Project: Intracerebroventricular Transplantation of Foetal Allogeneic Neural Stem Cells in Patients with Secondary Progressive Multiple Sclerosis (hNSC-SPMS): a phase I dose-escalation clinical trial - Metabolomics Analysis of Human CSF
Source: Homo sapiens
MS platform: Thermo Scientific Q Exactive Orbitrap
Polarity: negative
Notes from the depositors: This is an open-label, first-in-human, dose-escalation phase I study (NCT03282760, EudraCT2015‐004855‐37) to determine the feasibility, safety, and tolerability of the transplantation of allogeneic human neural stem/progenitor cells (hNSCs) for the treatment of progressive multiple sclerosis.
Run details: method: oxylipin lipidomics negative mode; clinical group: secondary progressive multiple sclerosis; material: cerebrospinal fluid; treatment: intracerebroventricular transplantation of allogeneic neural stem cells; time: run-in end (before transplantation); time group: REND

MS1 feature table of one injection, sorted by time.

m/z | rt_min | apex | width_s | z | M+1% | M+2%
352.854 | 1.74 | 3.4e4 | 20 | - | - | -
168.066 | 1.74 | 2.5e4 | 42 | - | - | -
182.093 | 1.74 | 8.5e4 | 65 | - | - | -
183.113 | 1.74 | 5.3e4 | 71 | - | - | -
274.132 | 1.74 | 2.6e4 | 25 | - | - | -
658.158 | 1.74 | 2.2e4 | 2 | - | - | -
150.066 | 1.75 | 2.9e5 | 69 | - | - | -
168.077 | 1.75 | 6.7e4 | 65 | - | - | -
220.109 | 1.75 | 6.7e4 | 66 | - | - | -
164.930 | 1.75 | 5.4e4 | 69 | - | - | -
232.998 | 1.75 | 4.9e4 | 138 | - | - | -
236.104 | 1.75 | 4.7e4 | 64 | - | - | -
222.088 | 1.75 | 4.2e4 | 63 | - | - | -
156.066 | 1.75 | 3.6e4 | 64 | - | - | -
210.088 | 1.75 | 3.6e4 | 64 | - | - | -
195.077 | 1.75 | 3.5e4 | 65 | - | - | -
191.057 | 1.75 | 2.9e4 | 25 | - | - | -
297.901 | 1.75 | 2.9e4 | 35 | - | - | -
195.088 | 1.75 | 2.7e4 | 25 | - | - | -
251.115 | 1.75 | 2.6e4 | 35 | - | - | -
214.073 | 1.75 | 2.6e4 | 20 | - | - | -
137.046 | 1.75 | 2.4e4 | 19 | - | - | -
196.072 | 1.75 | 2.1e4 | 14 | - | - | -
112.039 | 1.76 | 5.9e4 | 127 | - | - | -
227.913 | 1.76 | 2.2e4 | 3 | - | - | -
309.857 | 1.77 | 3.0e4 | 35 | - | - | -
120.019 | 1.77 | 3.0e4 | 32 | - | - | -
237.099 | 1.77 | 3.0e4 | 27 | - | - | -
180.114 | 1.77 | 2.4e4 | 27 | - | - | -
146.922 | 1.78 | 7.2e4 | 2 | - | - | -
183.077 | 1.78 | 6.5e4 | 67 | - | - | -
205.073 | 1.78 | 3.3e4 | 33 | - | - | -
404.150 | 1.78 | 2.7e4 | 2 | - | - | -
171.946 | 1.78 | 2.1e4 | 4 | - | - | -
731.179 | 1.78 | 2.0e4 | 10 | - | - | -
209.079 | 1.78 | 2.0e4 | 3 | - | - | -
174.067 | 1.78 | 7.1e4 | 65 | - | - | -
221.104 | 1.78 | 5.9e4 | 64 | - | - | -
233.104 | 1.78 | 5.5e4 | 33 | - | - | -
222.125 | 1.78 | 4.5e4 | 67 | - | - | -
209.104 | 1.78 | 3.0e4 | 60 | - | - | -
129.045 | 1.78 | 2.6e4 | 22 | - | - | -
155.902 | 1.78 | 2.5e4 | 6 | - | - | -
122.024 | 1.78 | 2.4e4 | 33 | - | - | -
192.077 | 1.79 | 6.5e4 | 65 | - | - | -
202.965 | 1.79 | 2.9e4 | 34 | - | - | -
176.046 | 1.79 | 2.6e4 | 18 | - | - | -
166.910 | 1.79 | 2.0e4 | 18 | - | - | -
235.945 | 1.80 | 1.6e5 | 70 | - | - | -
253.955 | 1.80 | 8.9e4 | 69 | - | - | -
660.001 | 1.80 | 2.7e4 | 39 | - | - | -
121.059 | 1.80 | 2.4e4 | 33 | - | - | -
327.974 | 1.80 | 3.3e4 | 54 | - | - | -
258.979 | 1.80 | 2.3e4 | 4 | - | - | -
196.894 | 1.81 | 3.9e4 | 72 | - | - | -
161.071 | 1.81 | 3.8e4 | 66 | - | - | -
173.046 | 1.81 | 3.7e4 | 28 | - | - | -
230.105 | 1.81 | 3.3e4 | 65 | - | - | -
200.083 | 1.81 | 2.4e4 | 7 | - | - | -
240.911 | 1.81 | 2.4e4 | 9 | - | - | -
213.089 | 1.81 | 2.2e4 | 7 | - | - | -
166.098 | 1.82 | 1.0e5 | 65 | - | - | -
105.045 | 1.82 | 7.3e4 | 72 | - | - | -
149.936 | 1.82 | 1.1e5 | 133 | - | - | -
190.073 | 1.82 | 2.9e4 | 26 | - | - | -
122.071 | 1.82 | 2.7e4 | 57 | - | - | -
125.071 | 1.83 | 2.0e5 | 66 | - | - | -
107.043 | 1.83 | 8.0e4 | 37 | - | - | -
188.082 | 1.83 | 7.0e4 | 67 | - | - | -
187.062 | 1.83 | 6.2e4 | 25 | - | - | -
156.056 | 1.83 | 4.2e4 | 28 | - | - | -
281.950 | 1.83 | 3.8e4 | 69 | - | - | -
231.088 | 1.83 | 3.0e4 | 30 | - | - | -
200.094 | 1.83 | 3.0e4 | 26 | - | - | -
124.051 | 1.84 | 1.8e5 | 67 | - | - | -
147.067 | 1.84 | 1.1e5 | 33 | - | - | -
176.082 | 1.84 | 1.1e5 | 68 | - | - | -
202.073 | 1.84 | 4.0e4 | 29 | - | - | -
228.089 | 1.84 | 2.8e4 | 23 | - | - | -
212.094 | 1.84 | 2.7e4 | 16 | - | - | -
206.082 | 1.84 | 2.6e4 | 2 | - | - | -
328.904 | 1.84 | 2.2e4 | 4 | - | - | -
130.040 | 1.84 | 3.2e5 | 70 | 1 | 7 | -
131.035 | 1.84 | 1.5e5 | 29 | - | - | -
133.051 | 1.84 | 1.0e5 | 30 | - | - | -
146.071 | 1.84 | 8.9e4 | 66 | - | - | -
229.109 | 1.84 | 6.7e4 | 74 | - | - | -
168.114 | 1.84 | 5.0e4 | 64 | - | - | -
131.060 | 1.84 | 4.6e4 | 65 | - | - | -
165.077 | 1.84 | 4.0e4 | 31 | - | - | -
219.125 | 1.84 | 3.7e4 | 62 | - | - | -
242.105 | 1.84 | 2.9e4 | 26 | - | - | -
260.116 | 1.84 | 2.8e4 | 24 | - | - | -
158.035 | 1.84 | 2.3e4 | 22 | - | - | -
184.062 | 1.84 | 2.1e4 | 8 | - | - | -
132.056 | 1.85 | 2.3e5 | 65 | - | - | -
164.082 | 1.85 | 1.8e5 | 69 | - | - | -
159.067 | 1.85 | 1.3e5 | 32 | - | - | -
138.066 | 1.85 | 8.3e4 | 67 | - | - | -
204.114 | 1.85 | 4.8e4 | 67 | - | - | -
134.071 | 1.85 | 4.4e4 | 65 | - | - | -
194.973 | 1.85 | 4.2e4 | 48 | - | - | -
142.040 | 1.85 | 3.9e4 | 30 | - | - | -
193.109 | 1.85 | 3.8e4 | 64 | - | - | -
244.120 | 1.85 | 3.4e4 | 62 | - | - | -
174.077 | 1.85 | 2.6e4 | 28 | - | - | -
258.136 | 1.85 | 2.3e4 | 16 | - | - | -
175.861 | 1.85 | 2.2e4 | 13 | - | - | -
214.098 | 1.85 | 2.1e4 | 4 | - | - | -
335.917 | 1.85 | 2.1e4 | 21 | - | - | -
175.087 | 1.85 | 2.1e4 | 14 | - | - | -
270.136 | 1.85 | 2.1e4 | 6 | - | - | -
107.035 | 1.86 | 1.3e5 | 25 | - | - | -
203.093 | 1.86 | 1.0e5 | 66 | - | - | -
144.056 | 1.86 | 8.3e4 | 36 | - | - | -
198.078 | 1.86 | 4.2e4 | 24 | - | - | -
140.058 | 1.86 | 3.4e4 | 65 | - | - | -
204.089 | 1.86 | 3.0e4 | 27 | - | - | -
108.055 | 1.86 | 2.8e4 | 27 | - | - | -
135.067 | 1.86 | 2.8e4 | 32 | - | - | -
225.007 | 1.86 | 1.9e5 | 4 | - | - | -
121.051 | 1.86 | 1.4e5 | 33 | - | - | -
191.093 | 1.86 | 9.8e4 | 65 | - | - | -
186.078 | 1.86 | 5.6e4 | 27 | - | - | -
172.062 | 1.86 | 4.5e4 | 25 | - | - | -
161.083 | 1.86 | 4.4e4 | 31 | - | - | -
245.104 | 1.86 | 4.3e4 | 70 | - | - | -
218.105 | 1.86 | 2.9e4 | 30 | - | - | -
199.062 | 1.86 | 2.4e4 | 26 | - | - | -
160.087 | 1.86 | 2.3e4 | 6 | - | - | -
169.050 | 1.86 | 2.1e4 | 75 | - | - | -
171.067 | 1.87 | 1.1e5 | 29 | - | - | -
190.098 | 1.87 | 8.8e4 | 68 | - | - | -
118.926 | 1.87 | 7.5e4 | 67 | - | - | -
136.894 | 1.87 | 3.8e4 | 37 | - | - | -
165.055 | 1.87 | 3.1e4 | 10 | - | - | -
226.007 | 1.87 | 2.7e4 | 3 | - | - | -
236.093 | 1.87 | 2.2e4 | 3 | - | - | -
174.887 | 1.87 | 2.1e4 | 19 | - | - | -
158.072 | 1.88 | 3.3e4 | 34 | - | - | -
256.121 | 1.88 | 2.5e4 | 26 | - | - | -
118.932 | 1.88 | 2.5e4 | 50 | - | - | -
227.004 | 1.88 | 2.0e4 | 2 | - | - | -
217.109 | 1.88 | 1.1e5 | 64 | - | - | -
192.114 | 1.88 | 4.0e4 | 64 | - | - | -
183.066 | 1.88 | 2.8e4 | 40 | - | - | -
223.120 | 1.88 | 2.6e4 | 37 | - | - | -
210.078 | 1.88 | 2.4e4 | 9 | - | - | -
185.082 | 1.89 | 5.6e4 | 113 | - | - | -
119.060 | 1.89 | 5.0e4 | 57 | - | - | -
179.093 | 1.89 | 3.5e4 | 66 | - | - | -
259.120 | 1.89 | 3.4e4 | 81 | - | - | -
205.109 | 1.90 | 9.5e4 | 63 | - | - | -
249.136 | 1.90 | 3.3e4 | 60 | - | - | -
232.120 | 1.90 | 3.1e4 | 32 | - | - | -
176.092 | 1.90 | 4.9e4 | 64 | - | - | -
191.947 | 1.90 | 4.8e4 | 121 | - | - | -
112.998 | 1.90 | 2.7e4 | 143 | - | - | -
118.050 | 1.91 | 5.5e4 | 70 | - | - | -
174.863 | 1.91 | 2.4e4 | 28 | - | - | -
117.928 | 1.91 | 3.0e5 | 149 | - | - | -
216.854 | 1.91 | 4.3e4 | 75 | - | - | -
190.949 | 1.91 | 2.6e4 | 37 | - | - | -
328.904 | 1.91 | 2.1e4 | 22 | - | - | -
200.949 | 1.91 | 2.1e4 | 13 | - | - | -
114.933 | 1.92 | 8.8e4 | 135 | - | - | -
261.914 | 1.92 | 3.3e4 | 84 | - | - | -
148.918 | 1.92 | 3.1e4 | 141 | - | - | -
215.093 | 1.93 | 7.2e4 | 86 | - | - | -
236.141 | 1.93 | 4.8e4 | 66 | - | - | -
194.924 | 1.93 | 2.8e4 | 76 | - | - | -
275.152 | 1.93 | 2.5e4 | 54 | - | - | -
263.152 | 1.93 | 2.1e4 | 14 | - | - | -
146.922 | 1.94 | 8.7e4 | 10 | - | - | -
193.926 | 1.94 | 8.5e4 | 87 | - | - | -
132.922 | 1.94 | 7.0e4 | 76 | - | - | -
243.018 | 1.94 | 6.1e4 | 3 | - | - | -
231.125 | 1.94 | 3.6e4 | 67 | - | - | -
152.967 | 1.94 | 2.3e4 | 2 | - | - | -
157.086 | 1.94 | 1.6e5 | 10 | - | - | -
200.129 | 1.94 | 2.7e4 | 2 | - | - | -
225.074 | 1.94 | 2.5e4 | 6 | - | - | -
261.135 | 1.96 | 4.5e4 | 26 | - | - | -
152.071 | 1.96 | 2.1e4 | 21 | - | - | -
147.957 | 1.97 | 3.4e4 | 95 | - | - | -
146.922 | 1.98 | 7.5e4 | 4 | - | - | -
192.928 | 1.98 | 6.6e4 | 139 | - | - | -
155.107 | 2.02 | 3.5e4 | 20 | - | - | -
273.098 | 2.03 | 4.2e4 | 21 | - | - | -
209.129 | 2.03 | 2.3e4 | 26 | - | - | -
661.998 | 2.03 | 2.1e4 | 13 | - | - | -
213.077 | 2.04 | 3.3e4 | 46 | - | - | -
155.070 | 2.04 | 3.2e4 | 97 | - | - | -
224.093 | 2.04 | 2.9e4 | 23 | - | - | -
125.060 | 2.06 | 2.0e4 | 18 | - | - | -
146.922 | 2.07 | 7.7e4 | 5 | - | - | -
297.135 | 2.07 | 5.4e4 | 6 | - | - | -
343.140 | 2.08 | 4.3e4 | 5 | - | - | -
118.926 | 2.10 | 7.1e4 | 6 | - | - | -
151.039 | 2.10 | 2.4e4 | 73 | - | - | -
